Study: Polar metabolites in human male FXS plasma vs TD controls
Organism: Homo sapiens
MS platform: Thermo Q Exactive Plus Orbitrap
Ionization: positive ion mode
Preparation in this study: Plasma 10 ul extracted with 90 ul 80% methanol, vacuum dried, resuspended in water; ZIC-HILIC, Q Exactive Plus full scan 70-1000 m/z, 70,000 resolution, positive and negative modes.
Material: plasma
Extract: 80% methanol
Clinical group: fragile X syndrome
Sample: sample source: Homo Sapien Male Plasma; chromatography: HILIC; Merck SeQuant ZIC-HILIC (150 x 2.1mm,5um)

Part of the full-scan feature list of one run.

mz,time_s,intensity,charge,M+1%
127.039,865,5.2e4,-,-
225.144,865,4.8e4,-,-
218.984,865,4.2e4,-,-
156.991,865,4.2e4,-,-
239.160,868,5.3e4,-,-
160.181,868,4.3e4,-,-
959.436,869,1.4e5,-,-
213.123,869,5.3e4,-,-
140.126,869,4.6e4,-,-
101.060,869,4.0e4,-,-
178.035,869,3.8e4,-,-
124.041,872,1.6e5,-,-
89.060,872,5.5e4,-,-
156.149,872,5.1e4,-,-
105.106,874,6.0e4,-,-
131.082,874,5.0e4,-,-
334.960,874,4.5e4,-,-
79.042,874,4.5e4,-,-
952.267,876,7.3e4,-,-
140.107,876,4.7e4,-,-
142.123,876,4.4e4,-,-
107.061,876,4.1e4,-,-
122.077,878,4.4e4,-,-
170.129,879,4.7e4,-,-
127.087,881,4.8e5,1,10
126.103,882,3.0e5,-,-
138.091,882,5.7e4,-,-
166.064,884,5.4e4,-,-
147.076,884,4.5e4,-,-
105.106,885,6.4e4,-,-
165.113,885,4.5e4,-,-
952.155,887,5.6e4,-,-
203.006,887,4.7e4,-,-
119.086,888,9.0e4,-,-
139.106,888,4.8e4,-,-
111.044,888,4.2e4,-,-
94.065,889,5.9e4,-,-
175.144,889,5.0e4,-,-
116.126,889,4.3e4,-,-
103.123,889,4.2e4,-,-
100.051,891,5.2e4,-,-
225.144,892,5.9e4,-,-
183.113,892,5.2e4,-,-
144.102,892,4.6e4,-,-
278.994,892,4.4e4,-,-
138.066,892,4.4e4,-,-
173.128,894,4.8e4,-,-
168.065,894,4.0e4,-,-
126.091,895,5.5e4,-,-
138.091,895,5.2e4,-,-
317.934,897,5.0e4,-,-
197.008,898,4.2e4,-,-
97.040,898,4.0e4,-,-
826.812,901,7.0e4,-,-
908.943,901,5.7e4,-,-
148.108,901,4.2e4,-,-
142.123,903,4.8e4,-,-
105.106,904,7.0e4,-,-
126.103,905,2.9e5,-,-
118.090,905,5.6e4,-,-
118.083,905,5.2e4,-,-
160.181,905,4.7e4,-,-
780.940,907,6.6e4,-,-
316.190,907,5.0e4,-,-
107.061,907,4.5e4,-,-
147.076,908,4.6e4,-,-
334.960,913,5.5e4,-,-
138.091,916,5.1e4,-,-
123.092,916,4.6e4,-,-
959.493,917,7.2e4,-,-
168.069,918,2.1e5,-,-
119.086,918,1.2e5,-,-
142.086,918,5.6e4,-,-
144.102,918,4.9e4,-,-
172.133,920,5.1e4,-,-
183.113,921,4.7e4,-,-
133.079,921,4.0e4,-,-
374.903,923,4.2e4,-,-
208.144,924,5.4e4,-,-
105.106,926,6.9e4,-,-
166.064,927,5.0e4,-,-
120.066,927,4.3e4,-,-
156.991,927,3.9e4,-,-
142.106,929,4.8e4,-,-
94.065,929,4.7e4,-,-
122.077,929,3.8e4,-,-
909.101,930,1.0e5,-,-
89.073,930,5.0e4,-,-
182.092,930,4.1e4,-,-
120.091,931,4.3e4,-,-
79.042,933,5.1e4,-,-
116.126,933,5.1e4,-,-
138.066,933,4.4e4,-,-
173.092,934,4.0e4,-,-
279.101,934,4.0e4,-,-
139.106,937,4.8e4,-,-
133.101,937,4.4e4,-,-
166.064,937,4.2e4,-,-
97.040,939,4.7e4,-,-
346.981,940,4.5e4,-,-
148.108,942,3.8e4,-,-
208.144,943,4.2e4,-,-
151.061,943,3.8e4,-,-
173.128,945,5.4e4,-,-
310.114,946,4.6e4,-,-
74.099,947,5.8e4,-,-
278.903,947,3.8e4,-,-
136.076,949,4.7e4,-,-
230.140,949,4.0e4,-,-
279.101,952,4.7e4,-,-
89.060,955,5.1e4,-,-
908.940,955,4.6e4,-,-
102.013,955,4.1e4,-,-
119.086,958,1.1e5,-,-
95.086,958,4.3e4,-,-
173.092,958,4.2e4,-,-
139.106,959,6.2e4,-,-
156.149,959,6.0e4,-,-
160.181,960,6.2e4,-,-
128.090,960,4.8e4,-,-
168.065,960,4.1e4,-,-
293.934,962,4.7e4,-,-
123.092,963,5.5e4,-,-
193.122,963,4.8e4,-,-
195.113,963,4.0e4,-,-
352.921,965,5.7e4,-,-
103.956,965,5.0e4,-,-
170.129,965,4.4e4,-,-
169.133,965,3.9e4,-,-
140.126,966,4.7e4,-,-
123.060,968,4.7e4,-,-
136.097,968,4.2e4,-,-
230.139,968,3.7e4,-,-
310.114,969,5.1e4,-,-
148.108,969,4.2e4,-,-
96.064,969,3.9e4,-,-
237.163,971,5.1e4,-,-
156.990,971,4.1e4,-,-
188.139,971,3.8e4,-,-
119.085,972,1.1e5,-,-
112.095,972,5.2e4,-,-
173.092,972,4.3e4,-,-
71.069,972,4.3e4,-,-
133.101,972,4.1e4,-,-
126.103,974,2.9e5,-,-
208.144,974,5.2e4,-,-
112.112,974,4.7e4,-,-
170.081,974,3.9e4,-,-
250.051,975,5.0e4,-,-
375.013,975,4.6e4,-,-
167.118,975,4.4e4,-,-
133.079,976,4.1e4,-,-
269.211,978,4.3e4,-,-
147.068,981,4.1e4,-,-
